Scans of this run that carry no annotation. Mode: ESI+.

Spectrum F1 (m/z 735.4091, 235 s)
86.028(67)
86.064(110)
120.053(83)
188.083(61)
189.067(999)
190.070(107)
211.125(37)
227.085(42)
229.139(89)
231.153(41)
263.125(100)
351.193(38)
360.183(39)
510.293(37)
573.340(36)
583.327(41)
601.333(43)
644.010(88)
652.407(36)
680.404(48)
733.407(35)
735.408(344)

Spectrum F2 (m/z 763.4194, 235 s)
86.028(54)
86.065(102)
120.053(62)
169.111(33)
171.054(38)
183.130(48)
188.082(43)
189.067(999)
190.069(86)
211.124(31)
229.139(92)
244.112(34)
263.127(109)
302.157(32)
318.133(38)
360.184(173)
488.247(52)
573.341(50)
601.334(74)
719.404(45)
737.419(57)
760.414(35)

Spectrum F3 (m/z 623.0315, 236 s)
86.027(48)
86.064(75)
120.053(42)
171.054(41)
189.067(369)
229.137(46)
289.930(60)
318.134(45)
331.944(97)
351.951(70)
353.947(53)
393.964(199)
413.970(134)
415.966(122)
455.984(184)
457.978(60)
475.989(222)
477.985(373)
540.004(934)
541.008(82)
558.016(266)
623.032(999)

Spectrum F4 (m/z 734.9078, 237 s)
70.031(42)
86.027(60)
86.064(108)
120.053(83)
155.058(37)
169.110(34)
171.055(61)
189.067(999)
190.070(84)
211.127(36)
227.087(36)
229.138(95)
244.115(33)
263.125(85)
318.134(33)
342.157(36)
370.153(49)
488.249(43)
601.332(54)
644.009(104)
680.396(69)
718.361(43)

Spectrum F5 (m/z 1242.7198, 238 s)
189.067(76)
318.134(72)
341.210(92)
360.182(64)
426.301(65)
431.223(74)
454.295(67)
488.247(121)
573.341(169)
601.335(371)
602.338(144)
771.447(112)
772.456(47)
789.419(481)
790.420(159)
884.524(106)
885.534(55)
941.552(73)
1054.639(294)
1055.641(151)
1056.644(64)
1242.717(999)

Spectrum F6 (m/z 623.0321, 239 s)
86.065(40)
125.965(40)
183.129(51)
189.066(169)
273.122(39)
287.935(40)
289.931(60)
331.944(115)
351.951(74)
353.943(40)
393.964(181)
413.971(120)
415.964(133)
455.984(181)
457.978(53)
475.990(201)
477.985(342)
540.004(967)
541.007(97)
558.016(319)
623.032(999)

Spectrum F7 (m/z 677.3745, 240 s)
86.028(93)
86.064(153)
120.054(126)
143.093(74)
171.054(130)
188.083(98)
189.067(999)
190.071(76)
229.138(129)
263.125(158)
280.132(164)
308.126(274)
318.135(120)
351.203(84)
367.227(96)
395.222(143)
452.246(365)
453.249(99)
488.248(130)
565.336(91)
573.337(126)
601.333(135)

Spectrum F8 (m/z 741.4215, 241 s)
183.129(30)
227.101(106)
231.153(49)
255.098(500)
256.102(78)
283.095(999)
284.099(178)
380.153(878)
381.156(221)
465.245(90)
493.241(228)
494.244(77)
606.328(37)

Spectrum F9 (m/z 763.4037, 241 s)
86.064(12)
189.067(33)
255.099(19)
283.095(32)
364.213(49)
380.152(39)
381.157(18)
463.285(198)
464.288(47)
532.251(14)
533.237(19)
551.247(34)
618.327(42)
646.324(73)
647.325(26)
664.334(150)
665.339(54)
717.398(18)
745.393(111)
746.394(44)
747.396(12)
763.403(999)

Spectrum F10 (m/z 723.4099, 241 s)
70.030(50)
86.028(67)
86.065(72)
120.052(51)
129.075(57)
171.053(72)
183.129(93)
189.066(349)
211.126(65)
227.101(142)
229.137(147)
255.098(535)
256.101(95)
263.124(57)
283.094(999)
284.099(187)
380.152(843)
381.157(190)
465.246(76)
493.239(161)
494.246(56)
549.301(63)

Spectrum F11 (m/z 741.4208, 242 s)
86.064(33)
183.128(40)
211.126(32)
227.101(98)
231.153(45)
255.098(498)
256.100(74)
283.095(999)
284.098(158)
380.152(844)
381.156(202)
382.159(35)
465.245(86)
493.240(208)
494.243(69)
606.328(34)

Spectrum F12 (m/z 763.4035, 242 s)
70.030(22)
120.053(26)
189.067(71)
229.137(28)
255.098(21)
263.126(31)
283.097(26)
360.183(27)
364.212(45)
380.151(24)
463.284(183)
464.288(44)
533.235(25)
551.246(23)
618.325(36)
646.324(80)
647.328(30)
664.332(151)
665.338(54)
745.394(115)
746.395(44)
763.403(999)

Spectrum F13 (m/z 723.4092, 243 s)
70.030(152)
86.064(296)
120.053(330)
129.076(195)
136.049(170)
147.052(159)
155.058(136)
183.129(198)
189.066(999)
227.101(135)
229.138(333)
255.098(530)
263.125(199)
283.095(966)
284.099(235)
318.133(165)
370.154(165)
379.188(134)
380.152(678)
381.154(170)
493.241(148)
601.338(146)

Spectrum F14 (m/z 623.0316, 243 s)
189.066(89)
269.923(43)
289.931(62)
290.916(45)
329.947(41)
331.945(88)
351.950(73)
353.947(43)
373.955(43)
393.964(206)
413.970(135)
415.966(119)
455.982(188)
457.981(58)
475.990(184)
477.986(303)
540.004(948)
541.006(99)
558.015(310)
623.032(999)

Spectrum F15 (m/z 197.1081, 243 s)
70.030(333)
72.045(58)
81.037(56)
91.023(48)
93.039(40)
98.029(454)
100.044(108)
108.038(71)
111.997(59)
124.085(439)
125.042(44)
126.004(72)
137.047(78)
141.115(125)
149.084(39)
152.083(52)
153.043(83)
154.050(999)
155.060(55)
169.111(324)
195.096(80)
197.106(348)

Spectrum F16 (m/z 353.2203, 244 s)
84.048(26)
107.057(24)
117.029(53)
139.025(25)
140.008(46)
148.987(24)
160.090(42)
175.069(45)
193.078(341)
194.079(53)
203.086(41)
207.092(32)
208.094(380)
209.099(64)
221.087(24)
254.103(283)
255.106(60)
259.156(37)
333.189(28)
335.210(56)
351.204(415)
353.220(999)

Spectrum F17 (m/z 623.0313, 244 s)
189.067(56)
287.936(40)
289.931(59)
291.925(43)
329.947(40)
331.943(121)
351.952(66)
353.945(44)
373.956(40)
393.963(202)
395.957(39)
413.971(144)
415.965(127)
455.981(165)
457.977(53)
475.989(210)
477.985(330)
540.004(896)
541.006(107)
558.014(345)
621.384(76)
623.032(999)

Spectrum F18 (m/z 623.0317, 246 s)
289.932(58)
291.928(40)
331.943(91)
351.950(72)
353.945(43)
393.964(192)
413.970(125)
415.966(109)
455.982(156)
457.980(61)
475.990(179)
477.985(325)
478.984(42)
540.004(866)
541.007(85)
558.015(275)
621.382(102)
623.032(999)

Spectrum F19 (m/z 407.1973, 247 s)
96.995(5)
110.043(9)
112.991(6)
120.054(13)
129.074(5)
136.050(9)
156.016(6)
202.024(5)
211.127(6)
235.106(6)
263.065(10)
308.111(6)
333.150(6)
350.125(17)
351.132(163)
352.135(40)
353.139(7)
363.206(6)
369.183(6)
405.217(35)
405.252(21)
407.197(999)

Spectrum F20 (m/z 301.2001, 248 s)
73.991(85)
81.037(229)
85.070(51)
87.023(364)
88.008(190)
95.054(522)
98.978(61)
102.061(88)
107.021(50)
109.072(117)
113.032(294)
116.006(273)
133.034(999)
133.074(60)
148.989(60)
151.123(78)
155.013(52)
169.139(69)
186.166(510)
187.170(60)
193.044(72)
284.171(110)

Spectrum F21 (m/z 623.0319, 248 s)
229.138(89)
281.137(50)
289.930(61)
291.927(46)
329.946(50)
331.945(106)
351.952(89)
353.948(51)
393.964(228)
395.959(47)
413.971(148)
415.966(108)
455.982(201)
457.979(66)
475.990(215)
477.984(384)
478.983(48)
540.003(997)
541.006(88)
558.014(305)
621.389(53)
623.031(999)

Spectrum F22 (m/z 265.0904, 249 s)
105.040(70)
109.962(39)
112.960(37)
120.058(43)
130.976(96)
133.075(45)
148.988(108)
154.051(33)
167.003(71)
167.036(67)
176.986(35)
185.049(77)
196.066(58)
218.069(35)
219.161(40)
221.074(42)
227.085(36)
236.063(35)
249.105(35)
262.083(37)
263.079(62)
265.090(999)

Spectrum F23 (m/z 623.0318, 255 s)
269.923(51)
289.931(57)
331.943(107)
333.940(41)
351.951(85)
353.949(45)
373.955(39)
393.964(215)
413.970(132)
415.967(122)
455.982(199)
457.977(51)
475.989(209)
477.986(353)
540.003(988)
541.008(91)
558.014(307)
559.016(39)
623.031(999)

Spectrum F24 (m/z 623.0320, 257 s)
269.923(41)
289.930(53)
329.947(38)
331.944(99)
351.951(71)
353.949(45)
373.956(39)
393.964(187)
413.970(129)
415.967(110)
455.982(155)
457.980(51)
475.990(174)
477.986(308)
540.003(895)
541.006(89)
558.015(261)
623.031(999)

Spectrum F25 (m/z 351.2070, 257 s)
113.030(266)
115.008(196)
119.057(225)
123.053(201)
130.975(370)
133.075(550)
145.077(255)
147.091(241)
148.989(494)
157.077(196)
161.074(214)
165.036(210)
166.998(212)
175.090(577)
193.102(253)
227.067(311)
245.054(210)
263.063(262)
277.061(289)
295.215(584)
349.186(974)
351.204(999)

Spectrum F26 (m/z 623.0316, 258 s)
289.931(66)
291.925(44)
331.944(129)
351.950(59)
353.946(43)
373.956(40)
393.964(215)
413.971(125)
415.965(147)
455.982(157)
457.976(63)
475.989(184)
477.985(345)
478.983(43)
540.004(918)
541.006(103)
558.013(315)
623.032(999)

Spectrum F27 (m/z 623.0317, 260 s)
287.935(51)
289.931(64)
290.913(46)
329.949(42)
331.943(135)
333.939(41)
351.950(89)
353.945(42)
373.955(53)
393.963(239)
395.958(58)
413.971(151)
415.966(155)
455.982(197)
457.981(61)
475.989(220)
477.985(389)
478.984(39)
540.003(999)
541.007(106)
558.015(332)
623.032(961)

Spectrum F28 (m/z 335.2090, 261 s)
81.036(14)
91.022(32)
103.023(14)
109.071(24)
110.044(16)
118.037(14)
130.976(35)
132.053(42)
136.052(28)
145.076(22)
155.020(17)
174.107(167)
175.109(44)
187.066(19)
220.115(211)
277.092(15)
277.161(14)
317.197(97)
333.157(38)
333.190(75)
335.210(999)

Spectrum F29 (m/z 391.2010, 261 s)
129.076(41)
167.002(42)
169.077(33)
197.108(43)
373.169(36)
389.213(999)

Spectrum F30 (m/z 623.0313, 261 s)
125.964(38)
269.922(59)
289.931(72)
290.914(50)
291.928(49)
331.943(135)
351.951(92)
353.946(43)
373.955(42)
393.963(246)
395.960(48)
413.971(126)
415.967(143)
455.983(190)
457.977(56)
475.990(224)
477.985(379)
478.986(38)
540.003(994)
541.006(87)
558.015(309)
623.031(999)

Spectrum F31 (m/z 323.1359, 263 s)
95.055(20)
98.951(9)
105.039(10)
107.057(10)
115.010(11)
130.974(11)
148.991(13)
150.068(10)
167.040(12)
167.067(11)
176.100(9)
205.022(11)
211.060(13)
251.109(145)
252.113(20)
321.199(19)
323.135(999)

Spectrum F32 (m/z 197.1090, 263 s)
70.030(525)
72.046(176)
98.030(419)
100.045(92)
111.998(101)
113.042(56)
124.085(754)
130.974(87)
134.065(50)
135.034(59)
141.114(116)
151.033(53)
152.043(56)
152.083(87)
153.043(176)
153.115(50)
154.050(999)
155.053(92)
169.110(380)
180.086(91)
195.093(59)
197.108(536)

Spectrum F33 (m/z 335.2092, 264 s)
84.011(35)
84.048(73)
91.022(44)
109.072(41)
118.037(40)
121.074(35)
123.015(38)
123.052(36)
130.974(80)
133.075(35)
136.050(98)
165.032(43)
169.076(42)
174.105(177)
182.058(35)
220.116(199)
245.091(37)
275.146(43)
317.195(35)
333.150(41)
333.197(249)
335.209(999)

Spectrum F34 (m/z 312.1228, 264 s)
81.037(36)
93.038(51)
140.024(43)
167.038(594)
168.042(106)
181.052(66)
184.054(40)
185.051(999)
186.054(94)
194.049(37)
195.035(111)
207.026(42)
213.048(299)
248.103(154)
249.102(39)
266.114(684)
267.118(76)
280.025(64)
295.048(203)
296.049(40)
298.032(86)
310.122(38)

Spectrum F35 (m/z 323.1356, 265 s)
95.058(13)
98.955(26)
130.976(15)
136.904(13)
155.038(13)
167.000(13)
177.108(9)
179.082(9)
193.063(14)
251.109(294)
252.113(61)
321.190(21)
323.135(999)

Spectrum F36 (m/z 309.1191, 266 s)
143.029(90)
147.056(118)
161.072(128)
167.038(353)
168.041(67)
172.068(118)
173.074(168)
185.050(999)
186.053(76)
187.091(178)
189.107(336)
195.032(80)
201.109(216)
203.121(114)
213.047(217)
243.157(132)
248.104(169)
266.115(535)
280.024(67)
295.050(199)
298.033(81)
309.119(436)

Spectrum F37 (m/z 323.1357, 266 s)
95.057(11)
121.073(22)
129.074(12)
148.989(19)
162.103(23)
164.086(18)
193.065(15)
209.058(15)
223.035(15)
233.015(14)
251.110(352)
252.113(49)
321.187(13)
323.136(999)

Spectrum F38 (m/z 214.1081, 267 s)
70.030(39)
83.959(58)
92.988(40)
98.028(101)
99.031(52)
101.971(999)
103.965(73)
110.947(34)
115.066(53)
130.973(97)
138.102(46)
140.022(42)
140.116(39)
146.972(34)
155.052(59)
159.093(66)
167.037(54)
184.131(46)
185.050(112)
187.098(44)
211.128(51)
212.129(61)

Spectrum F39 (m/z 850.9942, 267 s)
86.064(276)
120.054(141)
169.112(544)
183.129(367)
197.111(146)
211.127(305)
231.153(807)
324.217(181)
338.126(330)
341.172(297)
360.182(154)
391.185(138)
409.201(492)
410.203(163)
437.197(999)
438.205(244)
441.299(518)
442.302(147)
550.282(428)
551.291(187)
607.304(235)
848.414(152)

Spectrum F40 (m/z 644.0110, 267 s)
70.030(151)
84.047(115)
127.059(130)
129.075(163)
136.051(131)
155.057(92)
169.111(115)
171.055(140)
197.105(97)
226.137(145)
227.109(94)
263.127(118)
285.147(94)
335.210(89)
374.114(95)
389.211(103)
391.192(999)
392.192(139)
413.166(267)
431.185(154)
641.366(93)
644.018(180)

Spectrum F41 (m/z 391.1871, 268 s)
147.057(27)
154.992(64)
165.069(30)
181.047(33)
195.027(34)
195.064(38)
211.060(303)
212.065(40)
227.056(68)
303.092(42)
318.118(120)
319.119(28)
335.121(223)
336.123(41)
359.159(467)
360.163(118)
361.158(30)
374.183(864)
375.186(265)
376.184(59)
391.187(999)

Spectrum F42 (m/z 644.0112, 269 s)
70.030(103)
72.048(72)
115.060(88)
120.052(113)
127.060(82)
129.077(185)
155.058(155)
197.107(81)
211.126(83)
229.139(110)
244.114(100)
263.124(109)
278.160(144)
280.179(132)
335.208(118)
338.254(73)
374.106(70)
391.194(999)
392.197(145)
414.173(72)
641.367(94)
644.011(178)

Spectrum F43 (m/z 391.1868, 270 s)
147.056(28)
154.993(63)
181.047(28)
195.028(29)
195.063(31)
211.060(287)
212.064(55)
227.056(60)
318.116(102)
335.121(192)
336.122(52)
359.159(422)
360.160(117)
374.183(884)
375.186(247)
376.187(69)
391.187(999)

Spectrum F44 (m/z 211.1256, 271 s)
70.029(476)
72.010(149)
86.064(231)
92.988(107)
98.030(764)
99.034(80)
111.999(138)
114.063(385)
134.998(83)
137.044(98)
138.102(613)
139.105(81)
153.042(109)
154.050(839)
155.053(103)
155.132(202)
167.133(98)
169.053(92)
183.128(358)
184.129(71)
209.109(70)
211.125(999)

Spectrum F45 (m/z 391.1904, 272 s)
86.064(85)
110.042(74)
116.041(87)
116.063(88)
120.053(126)
130.975(97)
147.056(90)
148.987(81)
156.991(77)
158.070(85)
163.088(83)
177.069(124)
195.066(116)
211.060(252)
227.056(89)
318.117(154)
335.120(236)
359.156(495)
360.164(141)
374.182(999)
375.183(337)
389.220(345)

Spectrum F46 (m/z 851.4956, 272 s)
169.111(68)
211.126(46)
231.153(102)
338.124(44)
409.199(77)
437.189(999)
438.191(230)
439.194(55)
441.301(66)
550.286(61)
644.012(33)

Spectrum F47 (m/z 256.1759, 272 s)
71.053(49)
98.030(999)
98.945(64)
99.014(337)
99.038(47)
100.045(74)
100.961(53)
119.056(63)
126.028(189)
127.012(106)
130.975(257)
148.989(151)
155.036(105)
167.000(147)
183.034(83)
184.966(52)
211.031(79)
229.044(62)
231.091(46)

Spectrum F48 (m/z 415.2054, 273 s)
91.023(41)
107.056(106)
119.058(999)
120.061(141)
135.055(140)

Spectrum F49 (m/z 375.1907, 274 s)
154.993(38)
179.031(46)
195.063(27)
211.060(159)
212.064(26)
302.122(49)
319.125(94)
343.163(399)
344.166(113)
345.163(27)
358.187(782)
359.191(223)
360.188(46)
375.190(999)

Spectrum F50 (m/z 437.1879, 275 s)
303.108(29)
375.190(29)
397.173(761)
398.176(184)
399.175(35)
415.184(189)
416.187(31)
437.188(999)

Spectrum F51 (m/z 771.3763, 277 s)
397.174(999)
398.177(246)
399.174(73)
415.185(236)
416.188(58)

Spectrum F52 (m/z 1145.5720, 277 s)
397.174(999)
398.177(242)
399.175(64)
415.185(233)
416.188(57)
771.375(92)
772.378(45)

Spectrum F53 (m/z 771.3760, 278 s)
397.173(999)
398.177(255)
399.174(65)
415.185(229)
416.188(62)

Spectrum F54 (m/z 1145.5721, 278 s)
397.174(999)
398.177(238)
399.174(62)
415.185(230)
416.188(54)
771.375(68)
772.376(31)

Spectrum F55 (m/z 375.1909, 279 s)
154.992(53)
179.032(98)
195.064(50)
211.060(195)
287.097(37)
302.121(72)
319.125(105)
343.163(710)
344.166(194)
345.163(46)
358.187(999)
359.191(287)
360.187(57)
375.191(887)

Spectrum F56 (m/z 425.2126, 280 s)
130.975(34)
167.038(66)
185.050(224)
186.053(32)
195.036(37)
213.047(177)
248.103(102)
266.115(999)
267.118(228)
280.130(59)
294.111(36)

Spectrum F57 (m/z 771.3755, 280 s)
70.030(65)
86.064(42)
120.052(31)
169.107(32)
171.054(41)
189.065(54)
211.125(36)
226.100(31)
263.122(65)
285.139(44)
375.192(39)
376.196(34)
397.174(999)
398.177(237)
399.177(90)
399.248(70)
415.184(172)
416.184(58)
473.277(40)
768.441(36)
768.522(86)
769.478(38)

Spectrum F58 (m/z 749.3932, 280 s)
86.066(134)
120.053(228)
129.074(138)
143.059(114)
155.057(199)
171.054(214)
183.131(136)
189.067(230)
201.104(142)
255.220(112)
263.123(397)
360.180(383)
369.185(154)
373.228(121)
375.193(999)
376.194(284)
377.197(142)
379.183(158)
379.229(120)
397.166(119)
437.190(265)
747.441(254)

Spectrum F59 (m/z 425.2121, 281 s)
167.038(71)
185.051(230)
195.035(46)
213.048(178)
248.103(106)
249.106(30)
266.115(999)
267.118(233)
280.131(59)
294.111(44)

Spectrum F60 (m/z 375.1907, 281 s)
120.051(31)
130.975(85)
138.996(34)
148.988(60)
154.991(63)
176.986(42)
179.031(112)
194.055(31)
195.065(88)
211.061(224)
287.097(39)
302.122(50)
319.125(90)
320.129(50)
343.163(559)
344.167(157)
345.160(31)
358.187(978)
359.190(312)
360.186(57)
375.190(999)

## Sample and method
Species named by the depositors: Skin microbe isolates
MS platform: impact HD
Preparation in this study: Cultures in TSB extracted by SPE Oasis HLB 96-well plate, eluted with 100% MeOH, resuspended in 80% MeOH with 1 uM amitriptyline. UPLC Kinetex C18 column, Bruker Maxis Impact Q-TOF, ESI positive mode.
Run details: setting: human skin isolate; medium: TSB; extract: SPE HLB, 100% MeOH elution; material: culture extract of skin isolate
Dataset: Human Skin Microbiome Isolates
Keywords: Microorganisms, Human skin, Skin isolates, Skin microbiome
